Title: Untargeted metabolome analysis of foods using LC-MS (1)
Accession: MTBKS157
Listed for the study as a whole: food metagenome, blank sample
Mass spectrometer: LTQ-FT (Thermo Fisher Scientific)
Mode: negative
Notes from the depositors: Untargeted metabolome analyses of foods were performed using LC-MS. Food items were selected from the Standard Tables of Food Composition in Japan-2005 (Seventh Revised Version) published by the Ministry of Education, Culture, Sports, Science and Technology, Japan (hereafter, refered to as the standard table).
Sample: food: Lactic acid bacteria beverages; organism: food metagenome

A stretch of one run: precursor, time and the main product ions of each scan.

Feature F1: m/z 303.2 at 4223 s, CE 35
267.4|0.033 285.2|1.000 287.2|0.023

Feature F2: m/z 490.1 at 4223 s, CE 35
411.6|0.033 443.3|0.038 444.5|0.028 454.2|1.000 459.8|0.029 460.8|0.038 462.2|0.020 472.5|0.031

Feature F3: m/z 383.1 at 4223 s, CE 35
113.1|0.029 160.9|0.037 171.1|0.029 206.6|0.036 255.1|0.030 292.5|0.028 295.3|0.022 297.2|0.035 323.1|0.419 325.3|0.026 337.1|0.148 338.6|0.123 339.5|0.056 341.1|1.000 345.2|0.080 346.2|0.048 348.1|0.031 365.3|0.161

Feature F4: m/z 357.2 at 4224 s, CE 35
201.1|0.028 255.3|0.026 267.3|0.022 285.1|0.081 297.2|0.035 299.3|0.067 310.6|0.031 311.4|0.054 312.5|0.040 313.2|0.073 314.1|0.043 321.3|0.033 323.4|0.090 329.4|0.028 339.2|1.000 341.3|0.150

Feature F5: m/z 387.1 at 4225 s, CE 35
341.1|1.000 343.3|0.040 345.0|0.053 368.5|0.035 369.4|0.130

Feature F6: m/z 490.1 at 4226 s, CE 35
391.1|0.027 394.3|0.023 416.4|0.020 445.6|0.021 454.2|1.000 457.3|0.021 472.1|0.036 480.3|0.020

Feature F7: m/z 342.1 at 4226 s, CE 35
113.0|0.083 143.0|0.051 160.8|0.099 179.0|0.343 180.1|0.226 231.0|0.052 244.9|0.064 245.9|0.045 255.5|0.054 279.2|0.051 281.9|0.105 284.9|0.045 297.6|0.195 299.1|0.069 321.3|0.142 323.3|1.000 324.2|0.246 325.3|0.339

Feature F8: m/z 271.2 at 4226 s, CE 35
93.0|0.036 96.8|0.023 173.2|0.030 209.2|0.030 211.2|0.073 225.3|0.066 227.1|1.000 235.2|0.070 243.3|0.059 250.7|0.021 253.1|0.731 255.1|0.262

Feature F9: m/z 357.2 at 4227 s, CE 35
213.3|0.031 229.1|0.033 243.4|0.029 255.3|0.060 257.2|0.036 271.2|0.021 285.3|0.060 286.1|0.029 295.3|0.028 297.4|0.046 311.3|0.100 313.1|0.184 315.3|0.039 321.2|0.072 323.3|0.042 339.3|1.000 341.3|0.225

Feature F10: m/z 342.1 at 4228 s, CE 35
101.0|0.155 112.9|0.227 119.0|0.092 119.8|0.159 143.9|0.108 179.1|0.651 179.9|0.508 184.9|0.237 255.0|0.160 279.4|0.140 297.3|0.185 298.2|0.196 305.3|0.212 306.3|0.116 323.3|1.000 324.4|0.924 325.4|0.253 326.1|0.117

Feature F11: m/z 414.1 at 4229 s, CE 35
377.1|0.046 378.2|1.000 385.5|0.026 395.4|0.057 396.4|0.023

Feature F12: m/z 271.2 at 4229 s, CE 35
92.9|0.033 155.0|0.022 157.1|0.020 193.1|0.021 196.9|0.045 209.2|0.059 211.0|0.071 223.3|0.040 225.3|0.088 227.2|1.000 228.0|0.028 235.2|0.101 243.2|0.100 253.2|0.621 255.3|0.418

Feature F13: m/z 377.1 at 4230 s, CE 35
179.1|0.074 215.1|0.055 277.0|0.025 280.9|0.095 293.0|0.300 305.5|0.035 307.4|0.022 331.2|0.160 333.2|0.047 334.1|0.041 335.3|0.051 339.9|0.073 341.2|1.000 342.2|0.030 343.3|0.049 358.6|0.223 359.6|0.146

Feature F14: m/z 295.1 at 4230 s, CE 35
113.0|0.304 127.0|0.283 138.8|0.201 145.2|0.203 161.0|0.362 191.0|0.217 200.2|0.146 217.2|0.134 221.2|0.156 232.2|0.116 235.2|0.224 237.3|0.215 251.3|0.786 253.1|0.112 267.1|0.120 276.2|0.291 277.1|1.000 279.2|0.250

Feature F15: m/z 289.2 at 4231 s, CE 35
271.2|1.000 273.2|0.034

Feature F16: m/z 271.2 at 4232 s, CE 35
92.8|0.038 151.0|0.035 172.7|0.023 198.1|0.023 209.3|0.027 211.3|0.133 225.2|0.198 227.3|1.000 235.1|0.112 239.0|0.023 241.4|0.026 243.1|0.027 253.2|0.478 255.2|0.423

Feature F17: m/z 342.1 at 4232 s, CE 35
112.9|0.047 118.8|0.056 131.9|0.051 143.0|0.054 161.0|0.070 178.9|0.301 180.0|0.194 185.1|0.103 199.9|0.081 296.3|0.050 297.4|0.183 298.1|0.088 298.8|0.062 305.9|0.051 323.3|1.000 324.4|0.292 325.4|0.275 326.4|0.108

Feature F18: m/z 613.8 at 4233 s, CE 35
271.4|0.290 333.4|0.361 373.2|0.515 418.9|0.307 424.4|0.268 527.2|0.761 543.8|0.299 559.5|0.370 567.6|0.479 569.5|0.537 575.3|0.308 578.1|0.499 581.1|0.257 583.6|0.431 593.1|0.455 595.2|1.000 596.2|0.289 605.0|0.396

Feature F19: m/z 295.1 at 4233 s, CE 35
101.0|0.181 113.0|0.547 126.9|0.260 143.1|0.261 161.1|0.568 175.0|0.425 193.2|0.140 199.0|0.346 205.2|0.234 225.4|0.173 234.9|0.313 237.7|0.163 239.1|0.239 249.0|0.141 251.1|1.000 259.7|0.207 276.4|0.463 277.3|0.944

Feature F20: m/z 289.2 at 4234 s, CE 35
271.2|1.000 273.2|0.031

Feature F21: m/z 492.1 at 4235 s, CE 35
309.4|0.026 386.1|0.036 395.9|0.026 431.9|0.045 434.2|0.035 446.0|0.047 448.6|0.041 449.5|0.025 454.3|0.418 455.7|0.509 456.4|1.000 457.4|0.065 473.5|0.056 474.2|0.058

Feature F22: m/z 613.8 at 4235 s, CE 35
253.4|0.329 299.4|0.191 331.2|0.205 384.8|0.514 511.7|0.346 513.3|0.451 526.1|0.286 550.1|0.261 552.0|0.589 553.6|1.000 567.3|0.474 578.2|0.649 580.2|0.601 583.4|0.188 595.2|0.985 596.9|0.648 599.4|0.417 614.2|0.291

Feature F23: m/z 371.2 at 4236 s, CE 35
185.1|0.027 187.1|0.030 227.3|0.032 243.3|0.042 255.1|0.045 257.0|0.041 259.2|0.032 268.9|0.029 303.1|0.059 311.3|0.046 312.2|0.035 325.1|0.061 327.1|0.076 335.4|0.035 339.2|0.038 343.4|0.051 353.3|1.000 355.3|0.076

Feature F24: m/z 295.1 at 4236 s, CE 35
96.9|0.139 132.8|0.116 139.1|0.176 142.9|0.312 160.9|0.686 199.0|0.088 212.9|0.147 235.3|0.124 237.3|0.115 247.1|0.091 249.1|0.096 251.3|0.752 251.9|0.159 260.1|0.120 267.2|0.155 276.3|0.171 277.1|1.000 279.0|0.089

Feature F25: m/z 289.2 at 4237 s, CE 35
271.2|1.000 273.2|0.025

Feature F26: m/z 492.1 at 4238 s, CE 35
236.1|0.040 354.5|0.036 445.4|0.087 446.3|0.057 447.4|0.042 454.3|0.361 455.2|0.231 456.2|1.000 457.1|0.052 459.3|0.021 473.9|0.076

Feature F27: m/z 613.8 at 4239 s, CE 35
324.0|0.252 371.3|0.219 402.9|0.242 434.4|0.324 492.6|0.284 529.1|0.468 541.3|0.381 545.1|0.300 546.2|0.474 553.7|0.181 556.2|0.452 567.1|0.818 568.1|0.594 577.1|0.315 595.4|1.000 596.2|0.636 599.5|0.244 613.7|0.291

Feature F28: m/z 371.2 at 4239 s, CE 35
201.0|0.039 221.3|0.031 259.2|0.030 277.3|0.029 282.9|0.024 285.3|0.034 297.3|0.050 303.1|0.026 309.3|0.046 311.4|0.051 323.2|0.032 325.1|0.131 327.2|0.039 335.3|0.098 337.4|0.028 343.3|0.039 353.2|1.000 355.1|0.064

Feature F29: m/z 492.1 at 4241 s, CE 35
191.0|0.030 202.9|0.028 294.3|0.020 297.3|0.025 311.1|0.029 344.1|0.027 399.3|0.028 404.9|0.031 434.2|0.021 445.4|0.089 446.4|0.036 451.1|0.022 454.2|0.597 455.2|0.118 456.2|1.000 457.2|0.034 473.2|0.046 474.4|0.049

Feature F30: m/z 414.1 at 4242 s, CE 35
277.1|0.025 325.9|0.027 369.4|0.025 378.2|1.000 395.4|0.081
